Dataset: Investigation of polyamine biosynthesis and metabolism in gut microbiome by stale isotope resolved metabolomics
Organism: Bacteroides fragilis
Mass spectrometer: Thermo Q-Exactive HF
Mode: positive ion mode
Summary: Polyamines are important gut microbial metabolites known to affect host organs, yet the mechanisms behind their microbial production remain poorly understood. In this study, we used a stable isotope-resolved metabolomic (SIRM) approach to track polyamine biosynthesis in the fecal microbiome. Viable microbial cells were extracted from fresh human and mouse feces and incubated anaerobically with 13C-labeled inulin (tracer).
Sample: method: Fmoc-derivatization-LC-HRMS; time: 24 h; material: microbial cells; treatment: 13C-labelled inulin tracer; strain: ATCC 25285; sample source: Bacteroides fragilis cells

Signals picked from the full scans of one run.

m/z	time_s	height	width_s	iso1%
485.2647	589	8.7e5	9	-
745.2781	590	4.3e6	14	62
763.2985	590	3.2e6	18	53
318.1126	590	1.9e6	6	-
541.7359	590	1.7e6	16	-
762.2553	590	1.6e6	7	-
408.0895	590	1.3e6	30	-
735.3098	590	1.3e6	9	68
752.3010	590	9.9e5	12	-
726.3060	591	8.4e6	11	111
332.1281	591	5.0e6	7	19
583.7092	591	4.8e6	21	89
443.2330	591	4.6e6	7	36
226.5825	591	4.5e6	32	19
779.2624	591	4.3e6	12	56
729.3149	591	4.1e6	13	52
237.5887	591	3.2e6	29	-
449.1159	591	1.8e6	22	-
795.2359	591	1.8e6	17	77
558.7285	591	1.6e6	14	50
329.2687	591	1.2e6	8	-
375.1679	591	1.0e6	3	-
119.0898	591	1.0e6	8	-
344.1260	591	8.6e5	8	-
695.3433	591	8.6e5	11	-
442.0737	591	8.6e5	4	-
762.7964	591	8.6e5	8	-
170.0966	591	3.1e6	16	-
304.8694	591	2.6e6	8	-
134.1088	591	1.3e6	12	-
718.3194	591	1.1e6	10	83
465.2149	592	2.2e6	7	39
542.2376	592	1.5e6	12	60
132.1092	594	1.1e6	11	-
348.1214	594	1.1e6	19	-
238.2166	594	2.5e6	15	24
304.8747	595	1.9e6	3	-
553.1793	595	1.2e6	9	-
717.3253	595	9.0e5	9	-
374.1468	596	1.7e6	13	-
179.2219	596	9.6e5	5	-
661.3595	596	1.1e6	14	-
407.6297	597	8.2e5	12	-
102.0918	598	1.5e6	7	-
360.1206	598	1.5e6	17	32
391.1390	598	1.0e6	22	-
683.3415	599	1.7e6	10	43
302.2691	600	2.2e6	9	22
389.1828	600	1.8e6	16	-
481.2334	600	1.2e6	7	-
238.0906	600	8.9e5	27	-
214.5727	601	1.8e6	21	-
179.0783	601	1.7e6	6	-
297.0826	601	1.7e6	6	-
258.2429	602	2.6e6	13	20
304.8743	602	1.2e6	5	-
299.2582	602	9.4e5	12	-
410.3995	602	9.4e5	9	40
351.1228	602	5.7e6	8	22
173.0446	602	3.2e6	8	11
90.0554	602	1.2e6	3	-
205.5676	602	8.7e5	17	-
281.2476	602	8.2e5	9	-
214.0560	604	1.7e6	25	-
512.4677	604	1.7e6	9	37
285.2425	604	1.5e6	9	32
373.1054	604	1.4e6	6	-
487.2872	604	1.3e6	8	-
303.2531	604	1.2e6	7	22
376.1399	604	1.2e6	6	22
598.2912	604	1.1e6	9	33
234.0677	604	2.6e6	24	-
209.0867	604	2.5e6	27	36
90.0555	604	1.6e6	5	-
225.0616	605	3.5e6	28	-
102.0343	606	3.9e6	6	-
433.1436	607	9.2e5	28	32
130.0865	607	6.6e6	9	-
443.2068	609	1.0e6	8	-
467.2545	609	8.7e5	8	34
308.2221	610	1.9e6	7	19
79.0185	611	1.3e6	32	-
102.0343	611	3.9e6	5	-
82.5377	612	2.1e6	18	-
200.2010	613	5.8e6	9	14
585.4558	613	1.2e6	8	18
104.0710	614	9.4e5	9	-
99.5316	614	8.1e6	33	-
111.0395	614	5.5e6	23	-
110.0204	614	4.2e6	23	-
584.4523	614	2.9e6	8	-
94.0456	614	1.9e6	13	-
457.3677	614	1.8e6	10	33
280.2636	614	8.9e5	13	22
439.1654	615	8.1e6	9	31
193.1013	615	1.4e6	11	-
439.3571	615	1.2e6	8	34
281.1385	615	9.0e5	9	17
926.3462	615	8.5e5	10	-
113.9640	616	3.0e6	19	-
482.6504	616	1.1e6	9	58
416.2332	617	3.7e6	8	-
390.0584	619	1.7e6	9	21
417.2368	619	1.2e6	8	-
882.3198	619	1.1e6	8	50
208.5622	619	9.3e5	46	-
204.0588	619	2.1e6	8	24
358.3679	619	1.8e6	4	25
547.2592	619	1.4e6	4	-
89.0425	619	1.4e6	8	-
213.0640	619	8.6e5	9	27
106.0689	620	1.3e6	9	-
386.1612	620	1.0e6	8	26
350.1187	620	8.4e5	9	-
136.0758	621	1.7e6	9	-
342.5835	621	8.9e5	12	-
358.1438	621	8.3e5	8	26
82.5377	622	2.1e6	8	-
113.9640	623	3.5e6	13	-
196.1517	623	1.6e6	8	-
342.2492	623	1.4e6	13	-
456.4412	623	1.2e6	8	33
309.2061	623	9.9e5	11	21
146.1176	623	9.9e5	10	15
417.2960	624	3.3e6	18	24
98.5125	627	7.8e6	28	-
673.2657	627	1.8e6	9	-
255.2319	627	1.4e6	34	-
99.5316	628	7.5e6	32	-
121.0651	628	6.3e6	24	-
690.3174	628	2.5e6	8	51
237.2214	628	1.1e6	26	-
184.1122	629	8.3e5	12	-
113.9640	631	3.4e6	3	-
98.5125	632	8.4e6	14	-
144.9823	632	7.5e6	17	-
102.0343	632	7.3e6	35	-
154.9903	632	4.6e6	53	-
94.0456	632	2.2e6	42	-
125.9865	632	2.0e6	55	-
167.0129	632	1.8e6	43	-
123.0406	632	1.6e6	35	15
97.9918	632	1.4e6	41	-
81.5212	632	1.3e6	46	-
327.0782	632	1.2e6	8	20
205.0974	634	4.5e6	9	13
220.0702	634	3.3e6	11	25
231.5783	634	1.6e6	8	41
421.1314	634	1.3e6	10	33
219.0512	634	1.1e6	9	32
144.0809	635	8.0e6	8	11
161.1075	635	2.3e6	8	12
432.1267	635	2.3e6	10	54
405.1576	635	1.7e6	10	30
236.0707	635	8.7e5	10	-
825.2986	635	6.2e6	10	51
82.5377	637	2.1e6	6	-
853.3299	638	1.1e6	8	47
479.1494	638	8.7e5	7	-
279.2320	638	8.6e5	33	-
113.9640	639	3.4e6	4	3
390.3109	639	2.8e6	11	54
143.9969	639	1.0e6	52	-
296.2586	640	1.5e6	14	21
116.0709	640	8.3e6	9	7
294.1489	640	5.0e6	8	19
422.3993	640	1.4e6	9	31
316.1310	642	1.1e6	7	15
195.1745	642	1.2e6	9	15
110.0204	643	6.3e6	23	-
111.0206	643	2.3e6	41	-
204.1384	643	1.5e6	9	15
279.6512	643	8.9e5	10	31
98.5125	644	7.9e6	4	-
113.9640	644	3.2e6	8	-
317.2688	644	2.4e6	18	24
299.2582	644	2.9e6	13	21
83.0610	644	1.1e6	2	-
124.0872	644	8.2e5	2	-
118.0865	645	6.3e6	5	-
477.1334	645	2.5e6	10	32
254.2479	645	2.3e6	10	-
197.0780	646	8.8e5	10	26
271.2268	647	2.4e6	19	-
124.0871	647	1.3e6	3	-
208.5860	647	1.1e6	10	-
296.1647	647	1.0e6	10	24
446.2052	647	8.3e5	7	26
118.0866	647	7.4e6	8	6
110.0204	647	5.0e6	4	-
82.5377	647	2.2e6	11	-
308.0938	647	1.1e6	9	-
236.1727	647	9.2e5	7	-
132.1021	649	4.3e6	11	-
540.4260	649	1.7e6	2	38
358.3680	649	1.5e6	2	22
547.2589	649	1.3e6	2	-
98.5125	649	8.2e6	17	-
577.2335	649	5.4e6	8	39
235.1694	649	4.7e6	9	-
